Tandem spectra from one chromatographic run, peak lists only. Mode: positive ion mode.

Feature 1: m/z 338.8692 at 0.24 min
M/Z: 337.1053,312.8778,337.0365,290.9079,331.2088,149.0615,321.8609,334.9130,236.8753,312.0428,220.9289,230.9466,291.9164,313.9291,320.8459,245.9008,304.9024,309.9009,313.8737
abundance: 1000,46,42,37,35,33,33,29,27,25,24,24,23,22,22,20,20,20,20

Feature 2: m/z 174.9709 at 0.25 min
M/Z: 174.9712,156.9596,157.9617,157.0581,123.9908,84.9533,140.9980,130.9570,105.0253,108.9558,151.9381,149.9345,152.9486
abundance: 1000,127,64,50,46,44,42,40,37,37,37,33,29

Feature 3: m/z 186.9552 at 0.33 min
M/Z: 181.9482,163.9391,146.9559,159.9659,118.9381,131.9723,146.9341,128.9437,145.9257,125.9460,177.9727,136.9539,144.9905,165.0992,87.0481,135.9678,153.9527,163.0238,117.9557,84.9546,107.9464,144.9775,123.1162,140.9438,102.0483,133.9468,183.0154
abundance: 1000,372,285,252,223,113,104,97,94,87,84,81,78,78,74,74,74,74,71,68,68,61,58,58,55,55,52

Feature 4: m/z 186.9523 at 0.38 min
M/Z: 181.9498,145.9285,159.9658,128.9473,146.9603,163.9395,164.9379,153.9503,163.9614,135.9403,105.9299,141.9568,134.9554,164.9658,172.9779,173.9688,175.9931,113.9566,148.9553,175.9799,169.0876,182.9760,107.9483,154.9043,177.9740,129.9512,153.0131,115.9628
abundance: 1000,388,340,319,314,302,182,150,143,118,115,109,76,76,74,74,72,69,58,55,53,53,51,48,48,46,46,37

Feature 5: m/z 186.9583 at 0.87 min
M/Z: 181.9493,163.9366,146.9594,159.9658,128.9467,177.9755,145.9521,163.9628,105.9296,141.9576,175.9865,113.9593,135.9447,97.9887,89.9372,145.9271,164.9927,140.1036,160.9944,125.9580,160.9694,131.9694,161.9593,181.9864,182.0067,144.9286,162.9707,166.9448,90.9414,98.9829,135.9658,182.9514,105.9095,125.9776,130.9600,153.9493
abundance: 1000,569,418,409,351,342,211,208,182,179,156,150,131,102,99,96,93,89,89,80,80,77,77,77,77,73,73,73,70,70,70,67,64,64,61,61

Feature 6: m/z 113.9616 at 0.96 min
M/Z: 113.9595,90.9432,100.9436,108.9566
abundance: 1000,600,64,51

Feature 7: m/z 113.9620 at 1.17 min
M/Z: 113.9597,90.9430,108.9546,100.9384
abundance: 1000,860,346,131

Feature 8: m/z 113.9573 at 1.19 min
M/Z: 113.9606,90.9428,100.9319,108.9549,108.9400,107.9484
abundance: 1000,431,48,36,34,32

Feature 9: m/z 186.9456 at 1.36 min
M/Z: 181.9488,159.9668,128.9482,116.9501,163.9364,163.0034,146.9568,181.0109,153.9468,181.9757,123.9426,135.9625,177.9818,145.9270,159.0774,163.9747,114.0173,115.9522,118.9613,140.9490,163.9010,143.9823,160.0000,164.9684,135.9404,141.9569,136.9584,105.9296,162.9691
abundance: 1000,512,322,271,268,227,142,142,139,139,132,132,132,122,105,105,98,98,98,98,98,95,95,88,78,71,68,61,54

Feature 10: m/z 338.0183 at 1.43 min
M/Z: 314.9981,266.9796,318.9767,285.0024,296.8928,287.0159,197.8809,102.9620,127.9911,232.8724,274.0377,285.9751,290.9337,171.9993,185.9606,212.8578,213.9861,142.9623,230.9057,279.8787,332.0424,199.0003,302.9985,314.0252,333.0149,101.0501,195.0860,226.9699,271.0073,289.0450,140.8981,219.9607,309.8733
abundance: 1000,297,234,202,171,158,152,145,145,145,145,145,139,133,133,133,133,127,127,127,127,120,120,120,120,114,114,114,114,114,108,108,108

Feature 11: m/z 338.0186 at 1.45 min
M/Z: 315.0036,266.9854,245.9845,291.9147,281.0233,314.8571,284.9793,202.9635,277.9636,196.9166,261.9759,287.0069,301.0338,313.1994,253.9076,271.0058,252.9964,289.0551,271.0258,301.9059,318.1563,316.8854,311.0539,246.8772,334.1794,296.9902,297.9905
abundance: 1000,401,245,221,215,192,180,162,156,150,150,150,144,144,138,138,132,132,126,126,126,120,114,102,102,96,96

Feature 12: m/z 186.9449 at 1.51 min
M/Z: 181.9489,163.9383,159.9677,118.9423,105.9360,128.9406,145.9271,146.9554,174.9829,141.0458,129.9473,136.9479,117.9542,164.9395,84.9580,118.9625,177.9736,165.9447,144.9173,144.9913,157.9655,163.1120,167.9726
abundance: 1000,321,136,133,127,121,111,105,105,98,95,95,86,83,79,79,73,63,60,54,54,54,54

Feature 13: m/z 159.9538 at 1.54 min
M/Z: 90.9428,141.9566,128.9487,153.9545,131.9707,146.9599,100.9392,113.9589,139.0227,136.9486,148.9760,108.9569,145.9431,125.9525,137.9395,117.9564,88.9275,97.9609,132.9562,105.9566,114.9338
abundance: 1000,986,753,697,620,521,486,366,296,275,232,183,183,162,162,155,148,148,148,134,113

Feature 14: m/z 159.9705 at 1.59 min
M/Z: 159.9672,146.9605,113.9610,148.9758,90.9423,153.9523,128.9466,141.9601,108.9555,130.9651,131.9722,135.9377,107.9474,97.9645,142.9587,127.0046,129.9426,119.9578,136.9475,90.9743,119.9301,99.9381,88.9286,125.9582,115.9575
abundance: 1000,497,303,270,233,233,190,170,160,147,143,143,137,127,110,100,90,87,87,83,73,70,63,60,53

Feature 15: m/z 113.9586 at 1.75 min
M/Z: 113.9598,90.9440,99.0008,97.0605,101.9360
abundance: 1000,228,56,50,39

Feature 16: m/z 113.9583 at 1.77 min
M/Z: 113.9593,90.9427,108.9522,107.9587,99.0037,83.0564
abundance: 1000,739,123,46,38,36

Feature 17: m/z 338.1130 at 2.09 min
M/Z: 338.1102,286.3309,313.9940,318.0081,239.8676,280.9751,173.0124,198.1691,290.8742,322.3181,333.2206,250.9930,315.8822,317.1450,234.0057,331.2201,295.9115,213.0194
abundance: 1000,179,140,121,116,111,106,106,101,101,101,92,92,92,87,87,82,77

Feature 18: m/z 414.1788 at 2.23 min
M/Z: 220.0873,238.0997,244.0946,323.1256,325.1358,217.0645,221.0822,198.1015,205.0788,175.0491,326.0118,235.0842,324.0438,328.6858,333.1431,371.1941,238.9991,197.0906,236.9137,174.0119,187.0612,218.0754,321.1664,206.8411,268.9440,363.1364,219.0557,233.0641,353.2373,251.0494,370.9413,390.8162,304.9166,362.8758,332.0306
abundance: 1000,282,256,223,208,198,80,72,70,69,65,63,59,59,58,52,50,48,48,45,45,45,43,41,39,39,37,37,37,35,35,35,33,32,30

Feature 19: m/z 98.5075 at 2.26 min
M/Z: 86.9975,96.0046,86.0153,82.9905
abundance: 1000,794,165,105

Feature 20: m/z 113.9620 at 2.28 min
M/Z: 113.9607,90.9429,100.9408,108.9536,89.9591,89.9961
abundance: 1000,529,150,145,64,61

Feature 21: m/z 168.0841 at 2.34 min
M/Z: 168.0834,84.9549,143.9952,162.0043,139.0512,153.0581,102.9687,158.9648,120.9867,124.0927,125.9840,162.0270,129.9729,86.9359,147.9499
abundance: 1000,542,321,113,108,101,72,62,60,60,60,58,48,46,38

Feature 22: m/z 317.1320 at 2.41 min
M/Z: 168.0643,317.1353,273.1458,140.0682,299.1234,149.0562,122.0548,259.1263,300.1274,274.1465,105.0266,252.9925,169.0701,258.1154,295.8714,289.9975,272.8597,284.0821,230.1240,239.2345,257.9438,262.9078,273.8864,284.8764,293.0886,293.8886,294.8966,255.2305,248.9010,294.9145,300.0836,305.0962,133.1017,229.9825,257.8988,311.9744
abundance: 1000,816,751,714,643,289,224,201,173,136,119,116,105,105,105,95,88,88,82,82,82,82,82,82,82,78,78,75,71,71,71,71,68,68,68,68

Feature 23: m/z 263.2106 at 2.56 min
M/Z: 261.2020,263.2104,202.1336,201.1255,199.1089,200.1137,146.0594,133.0654,157.0633,199.0642,134.0627,158.0732,239.9354,221.9902,200.9705,218.9145,171.0887,160.0775,222.9750,261.1504,171.0611,220.0336
abundance: 1000,472,195,90,77,56,53,52,48,42,37,35,34,28,27,26,24,23,22,22,21,21

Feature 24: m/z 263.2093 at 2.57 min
M/Z: 261.2028,263.2125,200.1172,202.1277,134.0650,199.1154,201.1153,204.9816,231.9471,175.0483,193.0067,158.0683,190.9634,173.9494,220.8924,228.1384,145.0509,221.9400,247.1240,199.0739,242.9196,213.0131
abundance: 1000,312,240,162,147,88,84,67,67,65,55,53,53,46,46,44,42,42,42,38,38,36

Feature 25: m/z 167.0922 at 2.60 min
M/Z: 152.0683,84.9553,167.0907,143.9963,136.0721,121.0862,162.0029,121.0262,150.0077,147.0286,125.9555,122.0566,153.0622,79.0451,126.9669,138.0626,138.0847,102.9662
abundance: 1000,430,407,179,126,122,103,69,67,62,55,51,51,46,44,39,39,37

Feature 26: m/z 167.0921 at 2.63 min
M/Z: 152.0690,84.9550,167.0918,162.0062,125.9855,143.9943,150.0482,136.0765,105.0301,97.9843,153.0763,144.9773,112.9622,95.0826,163.0221,125.0795,102.9659,137.0798
abundance: 1000,313,265,188,168,132,86,84,74,71,71,61,59,53,53,48,46,43

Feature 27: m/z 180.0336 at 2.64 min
M/Z: 180.0320,165.0086,129.9743,157.9743,78.9913,81.0273,117.9411,156.9736,166.0136,159.9664,84.9457,95.9663
abundance: 1000,277,70,70,61,58,54,54,54,51,42,40

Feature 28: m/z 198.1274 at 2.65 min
M/Z: 198.1240,91.0500,158.9629,176.9719,107.0626,155.9698,105.0297,181.1020,106.0628,144.0391,172.9778,194.9399,117.9380,191.9991,138.0617,153.0859,92.0557,146.9555,152.9837,179.1025,126.9531,177.9741
abundance: 1000,378,299,210,179,141,127,117,113,103,103,93,82,82,79,79,69,69,65,58,55,55

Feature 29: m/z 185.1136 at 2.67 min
M/Z: 185.1131,132.9609,108.9553,98.9575,125.9558,132.9745,159.9697,161.9694,90.9452,145.9234,150.9566,91.9441,140.9899,144.0003,97.9836,114.9509,130.9704,142.9548,115.9603,115.0672,172.0320,84.9553,161.1885,112.9801,114.9672,162.9942,181.9531,178.9954,101.9427,141.9554
abundance: 1000,130,118,112,112,109,109,106,96,96,93,87,81,81,78,78,78,78,71,65,65,62,62,59,56,56,56,53,50,50

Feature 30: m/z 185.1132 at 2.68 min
M/Z: 185.1115,181.9490,172.0389,159.9672,142.9649,160.9675,179.9737,143.9529,113.9557,177.9746,163.0011,163.1206,114.9493,159.0632,151.9579,149.0334,133.9747,179.9554,75.0212,136.9478,116.9613,179.9988,92.9408,157.9763,149.9779,130.9626,153.9531,178.9625
abundance: 1000,116,101,96,90,84,80,61,56,56,53,48,43,43,42,39,37,37,34,34,32,32,31,31,29,27,27,26

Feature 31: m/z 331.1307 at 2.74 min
M/Z: 331.1310,182.0632,300.1652,152.0857,150.0888,273.1560,283.1278,151.0969,272.1441,298.1524,316.1081,180.0421,120.0783,299.1591,168.1039,258.1323,315.0930,288.1195,271.1375,136.0708,268.0992,329.1976,183.0623,149.0627,269.1472,275.0316,297.1426,182.0294,286.1423,242.9564,285.1335,242.0668,287.8136,318.1163,168.0276,179.0033
abundance: 1000,166,81,63,60,37,37,36,32,30,28,27,26,24,22,21,19,16,15,14,13,12,12,11,10,8,8,8,8,7,7,7,7,7,7,7

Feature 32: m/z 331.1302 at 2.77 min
M/Z: 331.1309,283.1292,316.1048,298.1479,151.0948,149.0573,258.1284,182.0614,168.0987,152.0846,268.0988,273.1489,329.1265,230.1376,284.1279,301.0838,121.0808,255.1286,180.0458,282.1189,299.1476,315.0786,284.8743,317.1138,307.9710,134.0594
abundance: 1000,33,21,18,16,14,13,12,11,9,9,9,9,8,8,8,7,6,6,6,6,6,6,5,5,5

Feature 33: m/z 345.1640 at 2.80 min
M/Z: 345.1641,315.1183,285.0654,313.1344,283.0898,320.9461,323.0045,163.0640,242.9197,297.8669,334.9489,209.8876,277.9023,122.0533,240.0054,242.1239,306.8745,299.9148,278.0881,230.8676,255.0254,298.1164,152.8901,174.9123,198.0535,318.9047,343.0783,174.8959,186.0061,251.0185,185.0986,217.8847,330.1414,149.0583,296.1082,302.1430
abundance: 1000,97,93,91,80,75,71,69,62,62,60,58,58,55,53,53,53,51,49,46,46,46,44,44,44,44,44,42,42,42,40,40,40,38,38,38

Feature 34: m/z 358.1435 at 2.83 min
M/Z: 358.1417,300.1669,152.0893,287.1641,285.1382,169.0358,308.0352,335.9557,125.9869,258.1499,282.1550,294.8905,329.7606,221.9835,273.1365,316.3694,156.9796,199.0286,229.8798,319.0237,237.8736,270.1517,121.0859,137.0815,283.1317,348.0872,276.0164,299.1495,302.1445,308.8702,313.1252,332.2288,343.0699,283.1566,293.0235,321.8738
abundance: 1000,350,159,141,132,96,93,90,87,84,84,81,81,75,75,75,72,72,72,72,69,69,66,66,63,63,60,60,60,60,60,60,60,57,57,57

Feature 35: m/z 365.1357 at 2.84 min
M/Z: 214.0518,150.0896,152.0873,168.0978,365.1361,184.0944,198.0414,185.0979,166.0861,153.0928,167.0928,233.0800,166.0648,182.0483,93.0646,238.8396,151.0894,312.3874,320.9470,99.9881,120.0687,268.8430,320.9162,347.0231,167.0717,331.1643,278.0014,309.1028,122.0898,215.0803,166.1143,169.1032,200.0720,235.0637,302.8144,337.3651
abundance: 1000,964,877,616,553,477,280,205,189,139,99,81,74,68,66,64,62,62,60,58,54,54,54,54,50,50,46,46,44,44,42,42,42,42,42,42

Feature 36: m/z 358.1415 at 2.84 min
M/Z: 358.1394,300.1678,285.1400,286.1434,152.0918,299.1620,301.1606,289.9682,283.1180,328.9934,191.0215,281.9296,282.1011,250.9010,343.0020,331.0291,231.0288,249.0540,99.9846,153.0907,202.9285,193.0280,334.9122,163.0718,207.8752,235.1026,238.1132,353.0417,201.0978,244.9988,269.1435,272.8641,277.0105,318.9926,356.0251,180.9763
abundance: 1000,356,188,141,108,105,81,78,72,72,70,67,67,65,63,61,58,58,56,56,56,54,54,52,52,52,52,52,49,49,49,47,47,47,47,45

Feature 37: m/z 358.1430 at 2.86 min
M/Z: 358.1413,285.1430,300.1652,299.1411,152.0852,135.0773,301.1688,294.8929,341.9370,320.0531,326.8834,336.3852,283.1188,284.1290,226.1113,315.0843,270.0020,296.0990,271.1677,304.9473,112.9923,182.9513,196.8813,255.1393,283.8324,293.8459,332.8956,261.0604,310.9151,121.0864,270.1637,200.9439,124.0819,174.8966,272.1674
abundance: 1000,394,254,109,88,76,71,67,65,63,63,63,59,57,55,55,52,52,50,50,48,48,48,48,46,46,46,44,44,42,40,38,36,36,36

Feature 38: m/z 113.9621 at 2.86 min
M/Z: 113.9605,90.9435,108.9534,100.9392,89.9445
abundance: 1000,890,216,160,35

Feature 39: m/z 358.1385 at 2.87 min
M/Z: 358.1436,285.1432,300.1674,284.1368,235.0556,262.9215,206.0383,267.2105,265.9327,322.3560,152.0852,211.0826,328.8958,331.1221,331.1509,350.7526,221.1334,282.1548,286.0504,299.1615,157.9630,329.0862,253.9907,332.8601,136.0744,165.0958,290.7982,294.8626,338.8787,271.1618,290.8632,302.1477,325.9384,333.1504,337.9908,280.9449
abundance: 1000,487,306,105,102,86,81,79,76,76,73,73,73,71,71,68,65,65,65,63,60,60,58,58,55,55,55,55,55,52,52,52,52,52,52,50

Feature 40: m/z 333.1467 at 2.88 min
M/Z: 333.1465,182.0619,152.0870,331.1298,150.0878,300.1638,151.0959,168.1011,120.0776,183.0614,184.0609,136.0739,299.1577,153.0889,166.0329,285.1400,331.2061,284.1277,137.0636,150.0614
abundance: 1000,385,160,136,121,109,87,55,42,28,27,26,18,14,12,11,10,9,8,8

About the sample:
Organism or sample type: Homo sapiens
Mass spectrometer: maXis
Run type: standard
Dataset: DrugMetabolism
Repository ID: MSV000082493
